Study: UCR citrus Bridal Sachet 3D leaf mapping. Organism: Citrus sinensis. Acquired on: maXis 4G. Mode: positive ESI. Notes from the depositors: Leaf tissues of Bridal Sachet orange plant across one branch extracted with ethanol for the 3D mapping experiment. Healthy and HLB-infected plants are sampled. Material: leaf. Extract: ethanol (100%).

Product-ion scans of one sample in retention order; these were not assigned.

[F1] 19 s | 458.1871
Product m/z	Intensity
116.070	100
117.075	14
281.076	11
362.097	10
456.114	5
261.057	5
363.057	5
249.883	5
291.045	5
119.092	4

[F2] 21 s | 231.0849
Product m/z	Intensity
231.083	100
116.070	12
202.032	12
113.971	11
143.087	10
213.096	10
206.892	8
209.048	8
168.996	8
168.065	7

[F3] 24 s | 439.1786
Product m/z	Intensity
231.083	100
232.082	20
228.057	13
214.938	12
346.976	11
334.050	11
323.999	10
233.089	10
263.017	10
184.052	9

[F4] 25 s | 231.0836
Product m/z	Intensity
231.083	100
212.014	13
215.066	11
229.153	11
128.069	10
214.927	10
222.029	10
224.019	9
154.097	8
158.021	8

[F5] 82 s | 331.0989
Product m/z	Intensity
105.032	100
331.102	39
297.057	27
129.017	21
147.031	17
215.024	13
140.970	12
149.056	12
106.026	11
151.071	11

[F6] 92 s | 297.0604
Product m/z	Intensity
105.032	100
106.036	17
297.058	16
103.075	8
235.122	6
238.009	6
95.049	6
139.001	6
177.109	5
103.044	5

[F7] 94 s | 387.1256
Product m/z	Intensity
177.054	100
145.027	27
178.060	18
387.123	12
117.032	10
119.052	6
357.037	6
202.011	5
384.791	5
145.048	4

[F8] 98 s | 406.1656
Product m/z	Intensity
177.054	100
406.168	56
259.111	56
179.048	23
331.127	18
174.094	17
178.054	16
149.061	12
162.025	10
156.087	10

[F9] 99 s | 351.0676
Product m/z	Intensity
349.181	100
351.071	11
177.053	10
155.134	7
220.913	7
275.104	6
151.109	6
348.222	6
268.177	6
201.104	5

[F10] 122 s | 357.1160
Product m/z	Intensity
357.117	100
167.101	11
313.887	10
314.122	10
258.971	9
133.099	9
227.134	9
135.119	8
271.043	7
296.177	5

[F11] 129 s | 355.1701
Product m/z	Intensity
355.171	100
147.040	18
265.102	13
223.020	11
240.926	11
137.082	10
353.190	10
230.137	10
274.970	10
133.084	9

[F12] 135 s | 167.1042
Product m/z	Intensity
167.103	100
162.011	14
125.984	12
143.994	12
124.088	10
120.089	9
149.085	7

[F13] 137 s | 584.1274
Product m/z	Intensity
455.087	100
234.970	72
291.988	67
359.031	60
489.111	60
370.029	58
437.073	54
456.076	54
518.609	54
318.070	53

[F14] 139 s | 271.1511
Product m/z	Intensity
271.154	100
226.040	14
147.126	12
247.084	11
177.011	9
126.036	9
225.187	9
151.140	7
234.990	7
133.026	5

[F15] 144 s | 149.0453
Product m/z	Intensity
133.014	100
75.024	47
105.033	45
79.054	41
138.062	33
114.998	28

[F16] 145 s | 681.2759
Product m/z	Intensity
337.140	100
301.119	59
319.126	55
259.108	43
569.585	27
204.066	22
258.098	21
465.982	16
319.080	15
338.138	14

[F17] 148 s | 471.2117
Product m/z	Intensity
471.215	100
160.076	43
137.096	17
334.041	14
242.029	14
345.038	14
368.075	13
398.859	13
247.089	13
190.024	12

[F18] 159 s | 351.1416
Product m/z	Intensity
351.139	100
247.131	62
265.144	36
126.995	20
248.120	19
271.057	14
243.047	10
168.113	9
291.036	8
206.031	8

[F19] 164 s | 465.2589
Product m/z	Intensity
465.256	100
160.073	19
445.142	12
133.085	12
184.067	11
301.083	10
372.042	9
334.995	9
405.975	9
419.362	9

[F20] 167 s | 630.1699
Product m/z	Intensity
303.086	100
476.109	23
177.055	19
465.138	19
630.167	18
449.146	17
304.088	15
85.028	12
395.063	10
153.018	10

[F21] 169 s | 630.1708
Product m/z	Intensity
303.086	100
301.072	48
177.054	40
153.022	31
449.149	27
413.124	19
331.096	17
147.063	15
609.192	15
609.147	14

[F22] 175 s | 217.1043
Product m/z	Intensity
217.104	100
157.087	19
194.947	8
177.014	6
105.032	6
156.175	6
198.111	6

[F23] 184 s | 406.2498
Product m/z	Intensity
133.087	100
89.058	45
177.112	43
80.055	25
321.953	20
147.095	17
279.763	17
124.082	14
258.816	13
199.124	12

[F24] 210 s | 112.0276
Product m/z	Intensity
112.028	100
99.021	22
84.015	16
97.009	14
106.010	12
99.950	9

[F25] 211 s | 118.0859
Product m/z	Intensity
118.086	100

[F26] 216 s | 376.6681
Product m/z	Intensity
376.665	100
361.104	15
237.087	14
343.932	14
178.049	13
202.108	13
288.128	12
335.867	12
340.656	12
287.111	11

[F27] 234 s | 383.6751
Product m/z	Intensity
383.676	100
374.669	23
375.172	10
374.893	9
377.670	9
345.194	9
376.667	8
368.666	8
213.996	8
332.158	7

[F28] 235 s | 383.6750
Product m/z	Intensity
383.674	100
374.669	24
375.169	15
366.177	8
369.678	8
299.130	7
306.142	7
360.674	7
209.074	6
268.067	6

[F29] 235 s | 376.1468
Product m/z	Intensity
376.147	100
243.157	14
305.128	13
338.171	12
132.991	11
343.089	11
274.104	11
225.052	10
278.080	10
130.080	10

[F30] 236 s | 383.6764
Product m/z	Intensity
383.676	100
374.677	24
204.108	13
271.940	10
326.167	9
361.671	9
375.165	9
116.984	8
313.137	8
130.062	7

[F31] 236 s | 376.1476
Product m/z	Intensity
376.147	100
355.102	10
242.180	9
130.061	9
294.140	9
170.059	8
300.083	7
126.025	6
369.692	6
241.994	6

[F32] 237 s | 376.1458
Product m/z	Intensity
376.146	100
284.142	16
346.756	15
131.067	13
301.006	13
132.073	12
240.079	12
293.874	11
231.075	11
251.946	11

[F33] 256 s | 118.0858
Product m/z	Intensity
118.086	100
101.049	12

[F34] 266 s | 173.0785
Product m/z	Intensity
173.078	100
150.010	17
84.961	9
132.001	8
146.992	8
125.960	7
131.927	7
113.090	5

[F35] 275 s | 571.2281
Product m/z	Intensity
571.228	100
159.119	18
323.175	18
526.508	12
177.128	12
324.176	8
115.052	5
527.002	4
147.055	4
414.107	4

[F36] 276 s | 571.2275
Product m/z	Intensity
571.230	100
323.174	23
159.116	18
117.071	8
145.048	8
324.180	6
127.036	6
148.956	4
569.278	4
109.026	3

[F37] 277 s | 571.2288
Product m/z	Intensity
571.228	100
159.116	40
323.175	37
569.283	28
526.506	20
527.013	14
340.074	9
527.999	8
80.949	8
131.002	8

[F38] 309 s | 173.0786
Product m/z	Intensity
173.078	100
150.011	17
129.041	16
153.958	11
84.965	9
132.005	8
162.007	8
116.983	5

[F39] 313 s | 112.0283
Product m/z	Intensity
112.028	100
93.019	39
99.021	22
90.014	17
106.005	11
84.015	9

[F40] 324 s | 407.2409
Product m/z	Intensity
407.240	100
405.264	27
342.953	13
359.931	11
316.968	10
298.965	10
388.907	10
262.997	9
177.046	8
233.033	8

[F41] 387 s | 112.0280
Product m/z	Intensity
112.028	100
93.018	40
99.020	15
75.009	12
102.026	10
84.016	8

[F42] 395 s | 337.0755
Product m/z	Intensity
337.077	100
248.786	9
245.002	8
247.062	8
292.015	7
299.063	7
202.125	7
301.062	6
268.877	6
167.041	6

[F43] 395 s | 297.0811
Product m/z	Intensity
283.030	100
225.043	46
281.051	40
268.999	33
195.036	28
285.022	25
225.019	25
284.029	25
266.997	24
115.037	19

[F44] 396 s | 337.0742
Product m/z	Intensity
337.072	100
295.857	12
297.107	11
319.214	11
278.059	8
186.135	8
334.942	8
264.963	7
263.002	6
334.777	6

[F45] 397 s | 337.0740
Product m/z	Intensity
337.072	100
169.015	13
248.955	10
80.947	7
224.067	6
149.012	6
282.080	6
270.935	5
165.085	5
285.033	5

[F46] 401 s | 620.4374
Product m/z	Intensity
620.444	100
604.409	26
603.411	23
233.185	18
89.062	15
176.934	15
393.198	15
159.118	13
277.217	12
494.883	12

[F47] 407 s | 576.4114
Product m/z	Intensity
576.413	100
527.003	23
559.389	22
233.190	19
89.064	16
278.226	16
561.384	13
533.525	12
250.944	12
305.933	11

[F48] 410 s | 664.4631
Product m/z	Intensity
664.462	100
133.084	40
647.443	30
268.965	18
647.395	17
271.143	16
87.033	14
462.844	14
623.340	14
454.481	14

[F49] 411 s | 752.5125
Product m/z	Intensity
752.516	100
133.084	44
278.213	20
233.187	19
177.112	18
735.485	15
306.897	14
703.163	14
591.726	13
175.091	12

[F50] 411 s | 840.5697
Product m/z	Intensity
840.568	100
133.088	32
175.094	15
268.124	14
131.067	14
755.632	12
697.856	12
373.855	11
121.066	11
332.863	11

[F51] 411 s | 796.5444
Product m/z	Intensity
796.541	100
133.087	30
177.109	23
779.520	19
437.232	10
272.046	9
761.424	9
780.509	9
782.502	9
333.169	9

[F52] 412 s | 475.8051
Product m/z	Intensity
177.110	100
89.061	78
133.082	71
315.212	66
232.132	54
166.085	36
121.064	35
188.104	35
254.138	34
326.703	34

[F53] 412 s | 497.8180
Product m/z	Intensity
89.059	100
133.086	57
487.319	43
188.101	39
315.222	32
348.214	31
166.096	26
481.256	26
243.147	25
283.178	25

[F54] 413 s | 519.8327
Product m/z	Intensity
133.087	100
89.061	71
508.844	41
188.108	40
177.117	39
221.139	37
511.318	36
232.128	33
276.157	29
519.836	27

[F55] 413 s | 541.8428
Product m/z	Intensity
177.112	100
254.140	71
89.060	58
221.141	52
481.267	49
133.087	44
533.327	40
232.127	35
541.842	33
531.358	32

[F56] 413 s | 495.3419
Product m/z	Intensity
493.319	100
254.145	38
221.144	28
133.085	21
177.118	15
437.233	14
199.121	13
486.827	13
242.203	13
279.158	13

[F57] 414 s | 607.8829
Product m/z	Intensity
133.088	100
596.891	82
243.157	75
605.903	72
221.137	55
599.868	54
89.062	49
605.403	43
597.902	40
326.206	37

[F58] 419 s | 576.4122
Product m/z	Intensity
576.416	100
233.191	49
559.390	24
133.089	21
421.346	14
119.091	13
168.981	11
107.069	10
446.817	10
233.159	10

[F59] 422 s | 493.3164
Product m/z	Intensity
177.111	100
146.090	89
133.083	78
234.909	69
121.064	64
447.922	64
249.144	60
415.269	60
432.930	58
403.968	56

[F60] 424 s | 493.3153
Product m/z	Intensity
493.313	100
182.135	9
361.212	8
416.017	8
95.051	8
177.107	8
337.220	8
196.902	7
312.997	7
353.901	6

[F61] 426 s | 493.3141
Product m/z	Intensity
493.314	100
345.743	11
434.893	11
277.233	10
368.902	8
131.069	8
467.297	8
281.180	8
436.971	8
378.992	8

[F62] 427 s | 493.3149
Product m/z	Intensity
493.313	100
210.117	11
419.186	10
177.056	9
177.113	9
470.165	9
336.928	8
491.254	8
348.972	7
139.034	6

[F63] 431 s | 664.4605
Product m/z	Intensity
664.469	100
647.430	24
277.219	13
648.437	12
400.351	11
134.036	9
649.443	9
221.133	8
527.338	8
662.855	8

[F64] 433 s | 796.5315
Product m/z	Intensity
779.521	100
650.890	89
718.876	81
456.675	70
436.223	68
87.045	65
128.066	65
534.842	65
647.260	65
737.931	65

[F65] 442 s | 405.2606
Product m/z	Intensity
405.265	100
166.981	13
250.957	11
115.033	10
135.001	10
184.887	10
230.125	9
334.885	9
257.916	8
361.998	7

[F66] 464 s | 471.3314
Product m/z	Intensity
359.209	100
471.336	85
133.086	43
121.064	37
277.215	31
233.196	31
360.202	30
177.112	20
408.744	20
89.061	16

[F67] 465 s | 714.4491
Product m/z	Intensity
714.449	100
287.154	4
710.486	4
233.187	3
246.108	3
711.487	3
199.092	3
641.340	2
303.130	2
133.090	2

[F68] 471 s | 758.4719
Product m/z	Intensity
758.477	100
754.529	12
685.374	10
199.098	9
419.231	8
755.526	7
507.274	6
737.490	5
673.267	4
271.152	3

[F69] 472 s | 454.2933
Product m/z	Intensity
451.298	100
445.281	95
304.203	70
133.081	66
159.024	57
121.054	51
392.243	42
355.102	41
131.072	39
213.049	39

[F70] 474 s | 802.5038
Product m/z	Intensity
802.501	100
798.542	13
185.076	6
215.094	5
669.009	4
730.416	3
199.087	3
375.194	3
519.297	3
155.073	3

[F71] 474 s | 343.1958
Product m/z	Intensity
343.196	100
174.078	14
236.965	14
154.055	12
255.964	12
205.088	11
89.061	11
147.068	10
189.040	9
327.201	8

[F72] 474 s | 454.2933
Product m/z	Intensity
445.271	100
177.116	95
451.294	71
121.067	63
133.087	62
430.495	57
221.142	55
233.070	44
233.188	38
251.076	38

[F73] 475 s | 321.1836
Product m/z	Intensity
321.182	100
305.242	16
274.913	15
199.993	14
246.979	13
313.387	12
85.101	10
248.978	10
251.084	10
268.993	10

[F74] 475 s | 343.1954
Product m/z	Intensity
343.196	100
174.023	19
316.101	16
321.092	14
274.996	13
150.064	12
233.071	12
156.889	11
133.084	9
209.074	9

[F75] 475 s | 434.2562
Product m/z	Intensity
434.258	100
431.748	60
432.261	24
431.246	23
409.732	22
373.099	21
391.161	19
320.694	18
133.085	16
336.355	16

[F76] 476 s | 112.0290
Product m/z	Intensity
112.027	100
98.008	68
93.019	59
97.010	42
106.015	40
99.021	26
109.018	19
89.000	18
107.013	17
88.004	8

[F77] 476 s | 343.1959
Product m/z	Intensity
343.195	100
189.053	10
321.128	10
160.060	10
341.268	9
262.912	8
303.142	7
89.058	7
190.954	5
242.979	5

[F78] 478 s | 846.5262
Product m/z	Intensity
846.531	100
842.579	23
807.998	16
611.340	9
271.163	9
293.213	9
158.967	9
419.223	9
525.282	8
773.438	8

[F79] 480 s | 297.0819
Product m/z	Intensity
248.002	100
208.055	79
232.954	76
197.996	74
250.974	71
211.201	58
259.107	55
225.043	50
251.084	50
276.871	47

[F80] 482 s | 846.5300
Product m/z	Intensity
846.529	100
842.582	16
773.421	15
435.216	8
329.052	8
243.118	8
248.973	7
305.980	7
774.958	7
809.058	7

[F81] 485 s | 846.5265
Product m/z	Intensity
846.529	100
807.991	12
315.192	12
843.569	11
208.050	10
89.062	9
708.620	9
713.422	8
163.105	8
842.587	8

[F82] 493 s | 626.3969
Product m/z	Intensity
626.396	100
133.087	5
315.180	5
171.068	4
331.168	4
290.956	4
623.442	4
271.155	4
621.386	3
394.201	3

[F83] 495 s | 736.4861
Product m/z	Intensity
736.486	100
277.218	23
233.191	13
133.087	10
321.243	9
177.111	8
147.079	8
149.094	7
353.216	6
259.173	6

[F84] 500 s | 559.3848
Product m/z	Intensity
559.388	100
277.217	45
447.263	28
177.112	27
89.060	23
233.184	22
121.061	19
133.083	18
278.217	12
193.123	12

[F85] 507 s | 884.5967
Product m/z	Intensity
884.596	100
233.191	24
89.055	23
277.242	17
121.064	16
283.168	14
869.582	13
733.218	13
133.089	12
163.109	10

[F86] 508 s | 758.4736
Product m/z	Intensity
758.474	100
754.529	7
755.525	6
271.146	4
391.203	3
150.074	3
756.440	3
205.102	3
479.248	3
129.018	3

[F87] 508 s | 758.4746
Product m/z	Intensity
758.471	100
507.277	8
278.218	7
215.091	5
134.085	5
754.519	5
755.543	5
243.116	5
331.171	4
747.443	4

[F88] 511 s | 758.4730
Product m/z	Intensity
758.472	100
507.273	13
754.523	11
685.393	5
202.080	4
331.170	4
419.215	3
756.496	3
756.423	3
229.099	3

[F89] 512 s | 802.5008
Product m/z	Intensity
802.498	100
798.544	15
798.482	7
479.239	5
642.253	5
523.266	5
799.454	5
498.774	4
389.205	4
800.557	4

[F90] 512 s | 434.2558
Product m/z	Intensity
434.256	100
133.086	14
431.748	13
403.211	12
396.022	12
296.865	10
415.257	10
406.992	9
82.945	9
409.744	9

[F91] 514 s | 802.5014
Product m/z	Intensity
802.501	100
799.544	10
315.180	6
799.226	6
277.222	5
271.170	5
594.742	5
115.057	5
798.547	5
287.152	5

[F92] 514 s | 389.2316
Product m/z	Intensity
389.228	100
387.225	15
387.730	9
371.234	8
174.075	7
219.099	6
259.920	4
367.986	4
387.701	4
330.075	4

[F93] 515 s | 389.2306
Product m/z	Intensity
389.229	100
387.220	38
387.725	11
139.049	10
163.032	10
226.994	10
259.124	8
183.095	7
217.103	7
279.976	7

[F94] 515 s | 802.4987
Product m/z	Intensity
802.500	100
798.555	13
799.524	7
215.087	6
89.045	5
121.068	5
669.409	5
702.052	5
404.135	4
394.823	4

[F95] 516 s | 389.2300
Product m/z	Intensity
389.228	100
387.225	65
371.232	18
367.198	15
312.074	14
221.141	12
327.201	12
312.017	11
380.371	11
93.068	10

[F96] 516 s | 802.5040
Product m/z	Intensity
802.503	100
798.550	12
799.546	7
275.961	5
551.309	5
800.909	5
523.267	5
543.362	4
87.045	3
171.051	3

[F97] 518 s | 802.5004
Product m/z	Intensity
802.502	100
798.538	9
799.554	5
315.182	4
788.894	4
260.209	4
507.280	3
419.217	3
541.799	3
279.226	3

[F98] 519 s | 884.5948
Product m/z	Intensity
884.591	100
277.218	35
867.580	22
133.084	18
177.128	11
278.216	11
669.412	11
232.108	10
615.746	10
479.243	9

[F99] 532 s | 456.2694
Product m/z	Intensity
456.274	100
453.265	29
232.130	20
121.070	16
445.268	13
186.096	12
390.225	12
233.195	10
389.216	10
233.054	10

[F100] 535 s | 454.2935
Product m/z	Intensity
177.110	100
451.285	85
387.224	71
186.024	62
253.131	60
442.800	58
216.094	55
159.123	51
336.883	49
378.733	49
